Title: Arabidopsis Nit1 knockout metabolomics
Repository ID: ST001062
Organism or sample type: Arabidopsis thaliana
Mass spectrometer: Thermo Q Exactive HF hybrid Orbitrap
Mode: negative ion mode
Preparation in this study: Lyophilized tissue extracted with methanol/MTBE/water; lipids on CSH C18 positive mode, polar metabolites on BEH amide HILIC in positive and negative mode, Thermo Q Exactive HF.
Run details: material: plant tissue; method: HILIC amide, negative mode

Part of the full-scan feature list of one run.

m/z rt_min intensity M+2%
207.014 8.14 3.9e5 -
250.039 8.14 3.5e5 -
304.034 8.14 3.0e5 -
203.103 8.14 2.8e5 -
306.049 8.14 2.5e5 -
133.040 8.15 1.3e6 -
119.034 8.15 9.7e5 -
308.992 8.15 3.0e5 -
385.045 8.15 2.1e5 -
128.034 8.16 2.7e6 -
227.936 8.16 3.9e5 -
568.084 8.16 3.7e5 -
332.084 8.16 3.6e5 -
274.055 8.16 2.5e5 -
161.045 8.17 2.5e6 -
138.970 8.17 3.1e5 -
182.056 8.17 3.5e5 -
331.948 8.18 2.6e5 -
289.018 8.19 5.1e5 -
250.018 8.19 2.2e5 -
146.965 8.20 1.1e6 -
116.034 8.21 1.2e6 -
101.023 8.21 6.0e5 -
132.066 8.21 2.8e5 -
231.098 8.22 8.1e5 -
88.039 8.23 3.4e5 -
271.069 8.24 4.8e5 -
122.024 8.24 4.7e5 -
300.073 8.24 1.3e6 -
256.083 8.24 1.1e6 -
335.026 8.24 5.1e5 -
317.063 8.24 3.9e5 -
273.073 8.24 3.4e5 -
146.965 8.27 1.7e6 -
255.054 8.27 8.1e5 -
133.008 8.27 7.2e5 -
112.984 8.27 6.3e5 -
308.992 8.27 2.7e5 -
321.083 8.27 2.5e5 -
173.092 8.27 2.5e5 -
248.922 8.27 2.4e5 -
133.016 8.27 2.0e6 -
133.020 8.27 7.6e5 -
243.062 8.27 4.1e5 -
133.024 8.27 2.5e5 -
129.975 8.27 2.2e5 -
118.050 8.29 1.2e6 -
133.042 8.30 9.4e5 -
245.114 8.30 2.7e5 -
515.162 8.30 2.4e5 -
497.113 8.30 2.2e5 -
607.173 8.30 2.2e5 -
133.008 8.30 8.1e5 -
552.187 8.30 6.1e5 -
460.167 8.30 5.6e5 -
546.168 8.30 2.6e5 -
477.148 8.31 1.8e6 4
96.778 8.31 1.8e6 -
132.986 8.31 9.7e5 -
96.780 8.31 8.8e5 -
281.088 8.31 8.4e5 -
491.162 8.31 6.7e5 -
85.277 8.31 6.4e5 -
61.986 8.31 6.1e5 -
729.232 8.31 5.0e5 -
623.205 8.31 3.9e5 -
505.178 8.31 3.0e5 -
85.279 8.31 3.0e5 -
97.029 8.31 2.6e5 -
241.012 8.32 7.6e5 -
75.914 8.32 3.3e5 -
507.157 8.33 3.1e6 7
551.184 8.33 3.0e6 -
187.941 8.33 1.6e6 -
133.040 8.33 9.9e5 -
132.984 8.33 7.8e5 -
101.026 8.33 6.4e5 -
521.173 8.33 6.3e5 -
232.931 8.33 5.5e5 -
175.060 8.33 4.0e5 -
431.104 8.33 3.6e5 -
101.028 8.33 3.4e5 -
113.023 8.33 2.1e5 -
311.044 8.33 2.4e6 3
533.136 8.33 2.1e6 -
305.045 8.33 1.7e6 -
549.168 8.33 1.0e6 -
353.036 8.33 9.8e5 -
583.129 8.33 9.2e5 -
455.102 8.33 8.2e5 -
502.178 8.33 6.8e5 -
100.932 8.33 5.3e5 -
453.102 8.33 4.2e5 -
663.201 8.33 4.0e5 -
439.086 8.33 3.3e5 -
229.937 8.33 3.3e5 -
131.034 8.33 3.1e5 -
243.062 8.33 3.0e5 -
513.146 8.33 2.8e5 -
160.061 8.34 9.8e5 -
325.057 8.34 2.3e5 -
188.056 8.34 2.3e5 -
588.155 8.35 7.5e5 -
352.065 8.37 7.8e5 -
192.069 8.37 5.3e5 -
261.073 8.37 2.2e5 -
538.178 8.38 8.9e5 -
129.975 8.38 2.2e5 -
91.002 8.39 1.8e6 -
447.136 8.39 9.4e5 -
349.091 8.39 7.6e5 25
505.142 8.39 5.6e5 -
523.188 8.39 5.3e5 -
479.162 8.39 4.6e5 -
427.107 8.39 2.3e5 -
189.087 8.40 1.5e6 -
112.984 8.40 6.0e5 -
146.965 8.41 1.2e6 -
217.991 8.42 9.3e5 -
164.038 8.42 4.2e5 -
133.039 8.42 2.9e5 -
289.018 8.42 2.2e5 -
237.061 8.44 6.5e5 -
203.103 8.44 5.8e5 -
230.039 8.44 5.4e5 -
330.021 8.44 4.4e5 -
587.160 8.44 1.3e6 -
559.165 8.44 3.5e5 -
152.995 8.46 6.8e5 -
171.005 8.46 4.9e5 -
145.542 8.46 4.2e5 -
61.260 8.47 2.4e6 -
133.040 8.47 1.3e6 -
109.040 8.47 1.2e6 -
61.261 8.47 1.2e6 -
242.080 8.47 1.2e6 -
502.147 8.47 1.1e6 -
78.958 8.47 9.1e5 -
147.218 8.47 4.8e5 -
142.949 8.47 4.3e5 -
96.968 8.47 4.0e5 -
133.023 8.47 3.3e5 -
659.268 8.47 3.0e5 -
78.956 8.47 2.9e5 -
211.070 8.47 2.5e5 -
246.102 8.47 2.3e5 -
243.990 8.47 2.0e5 -
146.058 8.47 3.0e6 -
71.012 8.47 1.7e6 -
132.984 8.47 9.0e5 -
101.071 8.47 8.8e5 -
125.035 8.47 7.3e5 -
144.580 8.47 4.8e5 -
142.951 8.47 3.9e5 -
135.029 8.48 2.3e6 -
133.007 8.48 1.7e6 -
89.023 8.48 1.6e6 -
129.018 8.48 1.1e6 -
210.070 8.48 8.9e5 -
208.057 8.48 6.0e5 -
149.086 8.48 5.9e5 -
487.179 8.48 4.7e5 -
513.147 8.48 4.4e5 -
413.095 8.48 4.0e5 -
187.072 8.48 3.9e5 -
515.138 8.48 3.3e5 -
147.220 8.48 2.2e5 -
213.049 8.49 4.7e5 -
329.087 8.49 3.4e5 -
84.271 8.50 4.1e5 -
84.269 8.50 8.3e5 -
319.091 8.50 6.3e5 -
583.129 8.50 5.7e5 -
473.074 8.50 3.5e5 -
241.012 8.52 5.9e5 -
443.080 8.52 2.1e5 -
403.078 8.53 2.1e6 -
417.067 8.53 6.0e5 -
343.098 8.53 4.7e5 -
111.008 8.53 4.4e5 -
432.150 8.53 4.1e5 -
133.436 8.53 2.4e5 -
132.592 8.53 2.3e5 -
119.034 8.53 2.3e5 -
274.973 8.53 2.2e5 -
72.008 8.53 2.7e6 -
373.084 8.53 2.0e6 -
225.004 8.53 2.0e6 -
238.043 8.53 1.9e6 -
235.046 8.53 9.7e5 -
87.007 8.53 9.2e5 -
385.122 8.53 8.6e5 -
116.006 8.53 6.9e5 -
176.043 8.53 6.6e5 -
163.024 8.53 6.3e5 -
367.074 8.53 5.4e5 -
158.020 8.53 5.3e5 -
254.991 8.53 4.7e5 -
389.058 8.53 4.4e5 -
376.110 8.53 3.8e5 -
400.111 8.53 3.7e5 -
273.025 8.53 3.6e5 -
75.007 8.53 3.4e5 -
341.095 8.53 3.1e5 -
343.995 8.53 3.0e5 -
403.011 8.53 2.8e5 -
335.062 8.53 2.7e5 -
280.013 8.53 2.7e5 -
367.052 8.53 2.5e5 -
571.121 8.53 2.4e5 -
361.138 8.53 2.4e5 -
323.008 8.53 2.4e5 -
247.057 8.53 2.3e5 -
87.775 8.53 2.2e5 -
261.073 8.53 2.1e5 -
131.159 8.53 2.1e5 -
74.023 8.54 3.0e6 -
517.163 8.54 2.9e5 -
105.031 8.54 2.0e5 -
302.072 8.55 4.3e5 -
197.989 8.55 3.3e5 -
135.029 8.56 3.0e6 -
305.045 8.56 2.8e6 3
135.017 8.56 2.2e6 -
149.045 8.56 2.2e6 -
174.040 8.56 1.1e6 -
260.025 8.56 1.1e6 -
101.023 8.56 8.8e5 -
231.060 8.56 8.7e5 -
72.992 8.56 7.4e5 -
244.963 8.56 5.8e5 -
353.036 8.56 5.6e5 -
131.034 8.56 4.7e5 -
254.015 8.56 4.5e5 -
234.025 8.56 4.2e5 -
295.067 8.56 3.9e5 -
272.087 8.56 3.9e5 -
172.022 8.56 3.3e5 -
367.034 8.56 3.3e5 -
226.007 8.56 2.8e5 -
218.030 8.56 2.8e5 -
223.024 8.56 2.4e5 -
188.056 8.56 2.4e5 -
221.030 8.56 2.2e5 -
344.110 8.56 2.2e5 -
103.002 8.56 2.1e5 -
335.026 8.56 2.0e5 -
246.042 8.56 4.5e5 -
230.039 8.56 3.9e5 -
308.992 8.56 3.7e5 -
189.012 8.56 3.1e5 -
434.079 8.56 2.6e5 -
217.083 8.56 2.2e5 -
146.965 8.57 1.7e6 -
217.992 8.57 4.8e5 -
112.984 8.57 4.6e5 -
332.084 8.58 2.2e6 -
133.023 8.59 2.6e5 -
95.024 8.59 1.6e6 -
254.982 8.59 5.9e5 -
269.088 8.59 3.0e5 -
401.141 8.60 7.1e5 -
329.083 8.60 4.6e5 -
186.051 8.60 3.6e5 -
439.117 8.60 3.5e5 -
173.056 8.60 2.5e5 -
216.023 8.61 1.8e6 -
263.100 8.61 1.4e6 -
404.105 8.61 1.3e6 -
473.163 8.61 1.2e6 -
116.034 8.61 9.8e5 -
301.056 8.61 7.9e5 -
190.035 8.61 7.6e5 -
194.041 8.61 5.1e5 -
111.019 8.61 4.6e5 -
70.028 8.61 4.3e5 -
173.008 8.61 4.2e5 -
98.024 8.61 3.8e5 -
199.033 8.61 3.6e5 -
271.974 8.61 3.6e5 -
206.049 8.61 3.4e5 -
303.095 8.61 3.4e5 -
231.997 8.61 2.7e5 -
404.028 8.61 2.2e5 -
229.023 8.61 2.1e5 -
133.026 8.61 2.1e5 -
71.024 8.61 2.0e5 -
91.002 8.62 1.8e6 -
300.081 8.63 1.0e6 -
187.072 8.63 2.4e6 -
231.023 8.63 1.0e6 -
320.092 8.63 3.4e5 -
266.005 8.64 2.1e5 -
223.061 8.64 2.1e5 -
290.981 8.64 2.0e5 -
353.037 8.65 6.3e5 -
598.095 8.65 4.7e5 -
131.034 8.65 3.9e5 -
250.076 8.65 2.4e5 -
313.116 8.65 2.3e5 -
337.063 8.66 1.2e6 -
331.055 8.66 1.2e6 -
383.115 8.66 1.2e6 -
148.224 8.66 7.3e5 -
143.912 8.66 7.1e5 -
304.013 8.66 2.8e5 -
293.099 8.66 2.6e5 -
192.059 8.66 2.5e5 -
276.073 8.66 2.3e5 -
318.100 8.66 2.3e5 -
147.042 8.66 2.2e6 -
148.057 8.66 5.3e5 -
151.076 8.66 4.7e5 -
105.074 8.66 4.5e5 -
143.914 8.66 4.4e5 -
514.168 8.66 3.3e5 -
132.985 8.67 1.0e6 -
244.023 8.67 2.7e5 -
103.058 8.69 1.4e6 -
145.560 8.69 8.7e5 -
168.990 8.69 5.4e5 -
287.035 8.69 4.6e5 -
183.970 8.69 4.3e5 -
286.974 8.69 4.0e5 -
306.049 8.69 3.1e5 -
367.052 8.69 2.8e5 -
129.018 8.70 2.2e6 -
321.142 8.70 2.1e6 -
343.124 8.70 2.1e6 -
158.045 8.70 1.3e6 -
325.057 8.70 1.3e6 -
221.066 8.70 1.2e6 -
87.007 8.70 1.2e6 -
202.035 8.70 1.2e6 -
96.044 8.70 1.1e6 -
96.968 8.70 9.7e5 -
371.166 8.70 9.7e5 -
242.052 8.70 9.5e5 -
209.045 8.70 9.2e5 -
133.008 8.70 9.0e5 -
210.070 8.70 8.4e5 -
146.531 8.70 8.3e5 -
221.030 8.70 8.2e5 -
99.008 8.70 7.7e5 -
516.205 8.70 6.8e5 -
219.098 8.70 6.7e5 -
111.008 8.70 6.5e5 -
193.035 8.70 5.9e5 -
215.032 8.70 5.8e5 -
265.057 8.70 5.8e5 -
233.030 8.70 5.0e5 -
245.971 8.70 4.9e5 -
278.052 8.70 4.6e5 -
218.067 8.70 4.5e5 -
161.045 8.70 4.3e5 -
283.049 8.70 4.3e5 -
219.051 8.70 4.3e5 -
232.932 8.70 4.3e5 -
365.106 8.70 4.1e5 -
261.073 8.70 4.1e5 -
145.013 8.70 3.7e5 -
105.018 8.70 3.6e5 -
85.028 8.70 3.6e5 -
421.066 8.70 3.6e5 -
117.018 8.70 3.3e5 -
339.072 8.70 3.0e5 -
359.097 8.70 2.9e5 -
130.038 8.70 2.8e5 -
213.078 8.71 3.8e5 -
207.051 8.73 2.0e6 -
488.163 8.73 1.6e6 -
71.012 8.73 7.5e5 -
248.077 8.73 4.7e5 -
163.024 8.73 4.0e5 -
237.084 8.73 3.9e5 -
286.105 8.73 3.8e5 -
178.043 8.73 3.5e5 -
132.029 8.73 3.5e5 -
275.041 8.73 2.9e5 -
148.032 8.73 2.5e5 -
556.165 8.74 1.5e6 -
389.145 8.74 8.8e5 -
182.996 8.74 8.1e5 -
383.084 8.74 4.3e5 -
604.174 8.74 3.6e5 -
451.086 8.74 2.8e5 -
429.105 8.74 3.9e5 -
477.113 8.75 8.6e5 -
299.026 8.75 7.5e5 -
150.022 8.75 3.7e5 -
194.012 8.75 3.0e5 -
108.011 8.75 2.7e5 -
231.023 8.76 9.3e5 -
251.041 8.76 8.8e5 -
132.986 8.76 5.3e5 -
142.014 8.76 2.2e5 -
227.937 8.76 2.2e5 -
102.055 8.77 1.3e6 -
188.056 8.77 6.8e5 -
118.050 8.77 4.1e5 -
